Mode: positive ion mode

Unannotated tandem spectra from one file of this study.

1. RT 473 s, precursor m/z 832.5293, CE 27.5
strong (>30%): 184.0734
medium (5-30%): 98.3459

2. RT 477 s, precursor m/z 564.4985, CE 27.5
strong (>30%): 69.0136 98.3455 102.1275

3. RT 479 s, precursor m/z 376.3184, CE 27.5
strong (>30%): 108.0419

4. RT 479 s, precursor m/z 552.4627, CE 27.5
strong (>30%): 74.0963 184.0731

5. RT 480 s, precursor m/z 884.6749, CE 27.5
strong (>30%): 184.0733 270.3147 385.2717

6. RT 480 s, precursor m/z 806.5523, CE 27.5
strong (>30%): 184.0732
medium (5-30%): 68.9003 86.0962 98.3421

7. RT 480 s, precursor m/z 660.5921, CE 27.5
strong (>30%): 184.0732 270.3151
medium (5-30%): 86.0963

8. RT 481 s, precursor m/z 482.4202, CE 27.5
strong (>30%): 85.0283 89.0595 98.3448 482.4181

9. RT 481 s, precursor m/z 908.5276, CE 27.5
strong (>30%): 69.1128

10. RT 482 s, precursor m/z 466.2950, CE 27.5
strong (>30%): 375.2549

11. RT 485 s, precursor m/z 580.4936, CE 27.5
strong (>30%): 184.0732
medium (5-30%): 86.0962 102.1275

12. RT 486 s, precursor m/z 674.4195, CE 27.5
strong (>30%): 59.0606 60.0809 133.1010 184.0733
medium (5-30%): 68.9893

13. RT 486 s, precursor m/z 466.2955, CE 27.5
strong (>30%): 360.2315

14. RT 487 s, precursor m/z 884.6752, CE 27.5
strong (>30%): 98.3436 133.1012 184.0735 270.3156

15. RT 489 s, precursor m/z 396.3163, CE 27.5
strong (>30%): 101.0596 396.3155

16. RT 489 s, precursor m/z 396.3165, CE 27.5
strong (>30%): 101.0597 396.3131

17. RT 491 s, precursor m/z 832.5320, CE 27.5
strong (>30%): 184.0732
medium (5-30%): 69.0942 86.0963 359.2200

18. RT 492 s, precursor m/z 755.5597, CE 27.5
strong (>30%): 98.3432 126.0219 270.3147 480.2746

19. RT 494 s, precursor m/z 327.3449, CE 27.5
strong (>30%): 98.9840 327.3445
medium (5-30%): 174.9920
weak (<5%): 89.0597 285.2975

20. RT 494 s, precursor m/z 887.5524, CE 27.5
strong (>30%): 69.0659 386.2765

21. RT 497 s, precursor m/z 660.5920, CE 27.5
strong (>30%): 184.0733 270.3151
medium (5-30%): 71.0855 271.3185

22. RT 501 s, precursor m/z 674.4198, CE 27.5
strong (>30%): 59.0606 60.0810 133.1010 184.0733

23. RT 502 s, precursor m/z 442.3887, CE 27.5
strong (>30%): 68.9647 442.3908

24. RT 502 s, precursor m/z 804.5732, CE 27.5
strong (>30%): 68.8440 184.0733

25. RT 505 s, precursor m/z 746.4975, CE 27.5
strong (>30%): 68.9403 98.3448 132.1382 184.0733

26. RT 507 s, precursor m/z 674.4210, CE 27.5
strong (>30%): 59.0606 60.0809 133.1012 184.0732

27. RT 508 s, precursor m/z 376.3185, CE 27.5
strong (>30%): 108.0417 361.2344

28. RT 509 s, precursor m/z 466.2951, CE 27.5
strong (>30%): 360.2314 375.2561

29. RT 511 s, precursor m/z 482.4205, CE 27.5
strong (>30%): 69.0181 85.0282 89.0596 133.0858 283.1748 482.4214

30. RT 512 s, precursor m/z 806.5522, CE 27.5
strong (>30%): 184.0731
medium (5-30%): 69.0426 86.0963 98.3432
